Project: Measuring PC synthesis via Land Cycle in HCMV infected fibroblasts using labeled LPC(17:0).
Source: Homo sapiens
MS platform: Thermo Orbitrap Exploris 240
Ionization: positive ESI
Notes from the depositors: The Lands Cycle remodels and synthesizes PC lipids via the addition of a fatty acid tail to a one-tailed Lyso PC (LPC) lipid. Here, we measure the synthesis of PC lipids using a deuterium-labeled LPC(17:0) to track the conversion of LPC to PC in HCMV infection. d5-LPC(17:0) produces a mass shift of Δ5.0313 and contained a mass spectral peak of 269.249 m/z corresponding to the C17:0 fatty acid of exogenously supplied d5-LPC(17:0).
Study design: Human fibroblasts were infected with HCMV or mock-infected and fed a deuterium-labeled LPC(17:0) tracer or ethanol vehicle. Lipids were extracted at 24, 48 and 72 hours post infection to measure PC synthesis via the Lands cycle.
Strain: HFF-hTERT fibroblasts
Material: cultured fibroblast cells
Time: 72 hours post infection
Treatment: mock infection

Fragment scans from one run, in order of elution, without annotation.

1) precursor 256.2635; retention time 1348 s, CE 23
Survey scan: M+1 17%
256.263 [100]
256.184 [1]

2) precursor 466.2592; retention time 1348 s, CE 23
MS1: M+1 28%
109.114 [100]
392.741 [86]
305.295 [81]
79.994 [73]

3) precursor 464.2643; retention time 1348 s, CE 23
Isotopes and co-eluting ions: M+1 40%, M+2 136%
164.920 [100]
282.104 [85]
63.920 [84]
93.980 [84]
52.909 [82]

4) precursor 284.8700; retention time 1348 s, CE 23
164.920 [100]
65.094 [37]
115.914 [36]
137.989 [34]

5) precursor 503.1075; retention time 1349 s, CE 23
299.062 [100]
415.037 [97]
202.066 [43]
281.051 [39]
416.031 [28]
359.063 [23]
181.825 [22]

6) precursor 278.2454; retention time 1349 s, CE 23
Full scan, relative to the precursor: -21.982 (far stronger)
278.246 [100]
136.650 [78]
193.734 [76]
95.755 [72]
61.274 [72]
135.719 [70]
86.686 [68]
68.547 [64]

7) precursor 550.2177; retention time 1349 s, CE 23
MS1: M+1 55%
93.873 [100]
158.750 [89]
81.524 [89]
103.702 [81]
121.526 [81]
76.021 [81]
417.939 [77]
150.324 [74]

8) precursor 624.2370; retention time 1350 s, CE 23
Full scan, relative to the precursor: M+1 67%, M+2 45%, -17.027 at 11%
164.921 [100]
96.888 [72]
521.383 [68]
592.572 [61]
597.686 [60]
579.629 [59]

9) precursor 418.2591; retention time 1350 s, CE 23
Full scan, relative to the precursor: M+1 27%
202.066 [100]
334.269 [79]
61.934 [63]
205.787 [60]

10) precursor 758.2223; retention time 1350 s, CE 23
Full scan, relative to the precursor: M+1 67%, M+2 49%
299.062 [100]
429.089 [54]
503.106 [48]
184.073 [42]
415.036 [39]
355.070 [38]
359.029 [36]
281.051 [31]
239.096 [19]
221.084 [15]
225.043 [10]
758.222 [9]
149.045 [9]
341.019 [8]
295.103 [7]
167.056 [4]

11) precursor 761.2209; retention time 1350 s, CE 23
184.073 [100]
299.061 [11]
300.063 [9]
301.060 [7]
506.106 [6]
185.077 [5]
355.070 [4]

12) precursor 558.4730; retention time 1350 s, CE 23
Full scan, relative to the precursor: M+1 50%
164.920 [100]
125.499 [91]
108.329 [72]
233.566 [72]
73.784 [71]
74.716 [69]
121.585 [67]
221.344 [67]
121.694 [63]

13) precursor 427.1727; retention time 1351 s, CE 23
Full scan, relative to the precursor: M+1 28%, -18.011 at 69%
427.172 [100]
306.852 [11]
117.988 [8]
237.105 [7]

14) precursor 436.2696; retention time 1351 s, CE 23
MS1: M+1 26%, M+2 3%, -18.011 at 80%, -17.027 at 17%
215.120 [100]
374.436 [99]
118.158 [94]
284.051 [89]
223.980 [87]

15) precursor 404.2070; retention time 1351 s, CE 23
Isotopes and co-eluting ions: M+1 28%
240.286 [100]
121.066 [98]
120.979 [90]
263.037 [87]
53.038 [84]

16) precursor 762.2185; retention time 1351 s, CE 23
184.073 [100]
577.519 [20]
185.077 [11]
299.063 [10]
153.928 [7]
543.647 [6]
356.072 [6]
301.061 [6]
652.678 [5]
281.053 [5]

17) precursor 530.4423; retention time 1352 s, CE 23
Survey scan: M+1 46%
359.073 [100]
517.804 [97]
143.987 [90]
214.026 [90]
152.115 [90]
311.743 [86]
301.182 [84]

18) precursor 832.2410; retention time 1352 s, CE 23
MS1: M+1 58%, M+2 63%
355.070 [100]
299.062 [33]
221.084 [16]
429.089 [16]
239.096 [14]
281.050 [14]
415.034 [12]
88.978 [10]
503.106 [9]
705.455 [8]
359.030 [7]
698.242 [7]
265.964 [7]
231.148 [7]

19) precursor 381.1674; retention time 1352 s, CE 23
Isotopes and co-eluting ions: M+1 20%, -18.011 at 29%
381.167 [100]
248.923 [4]
74.023 [3]
142.978 [3]
177.071 [3]

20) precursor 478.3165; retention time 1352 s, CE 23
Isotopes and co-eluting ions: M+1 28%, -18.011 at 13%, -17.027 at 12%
343.943 [100]
308.697 [97]
434.326 [88]
157.135 [87]
338.811 [84]
381.034 [80]
112.957 [77]

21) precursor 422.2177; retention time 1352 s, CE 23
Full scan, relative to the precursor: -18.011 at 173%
85.998 [100]
52.506 [98]
76.440 [96]
251.070 [89]
90.486 [88]
68.777 [87]
53.579 [86]
82.576 [86]
122.554 [86]
301.359 [84]
108.717 [83]
263.368 [82]
55.246 [82]

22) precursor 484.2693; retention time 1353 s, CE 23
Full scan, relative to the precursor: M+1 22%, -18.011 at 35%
484.275 [100]
467.114 [33]
76.972 [28]
51.947 [27]
160.078 [26]
328.336 [26]
108.914 [26]
355.837 [25]

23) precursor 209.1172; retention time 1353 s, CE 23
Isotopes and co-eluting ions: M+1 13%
209.117 [100]
135.080 [82]

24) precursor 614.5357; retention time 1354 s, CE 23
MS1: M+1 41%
357.068 [100]
64.977 [100]
609.368 [95]
359.065 [93]
565.214 [73]
209.981 [68]
303.230 [66]
269.132 [65]

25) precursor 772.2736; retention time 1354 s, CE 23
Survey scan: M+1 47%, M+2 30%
369.123 [100]
184.074 [90]
295.104 [87]
88.978 [84]
517.699 [76]
261.722 [75]
419.297 [74]
725.837 [71]
707.336 [71]
239.094 [69]
444.239 [68]
110.110 [61]
264.206 [59]

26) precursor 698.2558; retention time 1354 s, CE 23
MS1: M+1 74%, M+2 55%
239.095 [100]
295.103 [95]
369.121 [78]
221.084 [51]
451.716 [33]
556.716 [31]
160.962 [27]
172.222 [25]

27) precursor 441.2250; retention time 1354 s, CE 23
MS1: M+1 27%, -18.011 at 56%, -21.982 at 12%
441.225 [100]
228.862 [3]
346.343 [3]

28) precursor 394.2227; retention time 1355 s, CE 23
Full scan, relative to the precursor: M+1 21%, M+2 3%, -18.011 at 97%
272.210 [100]
188.815 [93]
93.056 [89]

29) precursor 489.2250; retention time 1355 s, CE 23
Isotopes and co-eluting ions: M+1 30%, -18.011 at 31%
489.225 [100]
387.907 [6]
250.262 [5]
482.395 [4]
454.031 [4]
212.955 [4]

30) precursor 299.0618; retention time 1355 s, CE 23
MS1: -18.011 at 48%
299.062 [100]
225.127 [89]
83.100 [59]
112.865 [48]
234.744 [45]
69.051 [43]
200.141 [43]
209.820 [42]

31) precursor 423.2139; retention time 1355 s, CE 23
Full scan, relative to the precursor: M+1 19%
423.215 [100]
402.270 [5]
381.199 [5]
372.957 [4]

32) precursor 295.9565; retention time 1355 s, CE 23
286.683 [100]
105.002 [92]
67.462 [90]
189.337 [89]
80.362 [88]
81.675 [88]
147.313 [85]
87.554 [85]
97.774 [85]
103.786 [84]
123.412 [83]
58.262 [83]
197.047 [79]
125.478 [79]
107.581 [77]
113.292 [76]

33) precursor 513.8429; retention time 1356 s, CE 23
138.861 [100]
509.757 [99]
70.021 [94]
203.211 [92]

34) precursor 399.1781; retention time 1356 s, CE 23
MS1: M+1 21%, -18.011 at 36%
399.178 [100]
300.835 [1]
176.190 [1]
84.030 [1]
75.020 [1]

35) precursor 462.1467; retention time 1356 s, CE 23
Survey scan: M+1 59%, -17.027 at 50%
74.422 [100]
442.504 [100]
145.291 [98]
291.264 [98]
62.484 [98]
52.717 [97]
89.533 [90]
92.379 [89]

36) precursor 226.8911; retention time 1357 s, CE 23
226.891 [100]
150.832 [46]

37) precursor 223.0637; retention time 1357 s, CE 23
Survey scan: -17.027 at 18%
223.064 [100]
162.161 [13]
204.147 [11]
135.121 [11]

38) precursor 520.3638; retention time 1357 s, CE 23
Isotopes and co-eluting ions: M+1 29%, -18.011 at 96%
300.061 [100]
239.767 [77]
470.324 [73]
79.093 [67]

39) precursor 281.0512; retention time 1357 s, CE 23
281.051 [100]
202.066 [78]
121.983 [49]
154.041 [43]
60.050 [43]

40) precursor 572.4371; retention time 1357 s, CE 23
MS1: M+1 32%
450.381 [100]
184.157 [91]
430.120 [89]
460.713 [83]

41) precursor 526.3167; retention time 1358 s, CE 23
80.907 [100]
64.057 [98]
76.921 [93]
245.078 [90]
95.908 [80]
156.875 [78]

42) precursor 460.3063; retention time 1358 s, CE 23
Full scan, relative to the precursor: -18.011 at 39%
87.922 [100]
197.253 [94]
50.710 [94]
171.684 [89]
112.772 [83]
78.161 [82]
54.788 [82]
129.642 [81]

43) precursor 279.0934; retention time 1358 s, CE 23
279.093 [100]
162.321 [26]
58.426 [22]
57.099 [22]
50.677 [21]
85.793 [21]
57.739 [20]
53.472 [20]
189.384 [19]
203.517 [19]
235.765 [18]
142.060 [18]

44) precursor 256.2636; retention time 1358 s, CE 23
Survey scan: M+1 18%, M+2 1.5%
256.263 [100]
256.185 [1]
255.917 [1]

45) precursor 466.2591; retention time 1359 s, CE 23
172.940 [100]
178.171 [100]
100.894 [92]
119.068 [84]
84.875 [80]

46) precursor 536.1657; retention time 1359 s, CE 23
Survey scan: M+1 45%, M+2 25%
299.061 [100]
503.106 [38]
415.036 [31]
519.139 [28]
281.051 [26]
468.075 [24]
282.255 [20]
88.990 [20]
113.042 [19]
181.231 [19]
390.277 [18]
58.909 [17]
174.187 [17]

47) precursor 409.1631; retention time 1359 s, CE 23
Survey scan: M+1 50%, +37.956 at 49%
409.162 [100]
403.732 [16]
329.886 [16]
104.034 [16]
146.044 [16]
104.017 [15]
51.980 [15]
143.155 [14]
298.853 [14]
261.239 [14]
62.049 [14]

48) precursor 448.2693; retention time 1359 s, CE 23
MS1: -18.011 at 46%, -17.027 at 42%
51.048 [100]
75.953 [96]
348.013 [94]
72.968 [90]

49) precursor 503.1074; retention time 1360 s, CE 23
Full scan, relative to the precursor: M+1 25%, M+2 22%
299.062 [100]
415.037 [73]
149.045 [41]
167.055 [34]
281.051 [28]
141.173 [23]
101.022 [18]
129.049 [18]
168.035 [18]

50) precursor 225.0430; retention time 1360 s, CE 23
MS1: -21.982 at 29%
203.085 [100]
225.043 [68]
88.978 [21]

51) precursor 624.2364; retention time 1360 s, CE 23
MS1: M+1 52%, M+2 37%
239.095 [100]
295.102 [97]
525.953 [83]
562.405 [71]
95.124 [65]
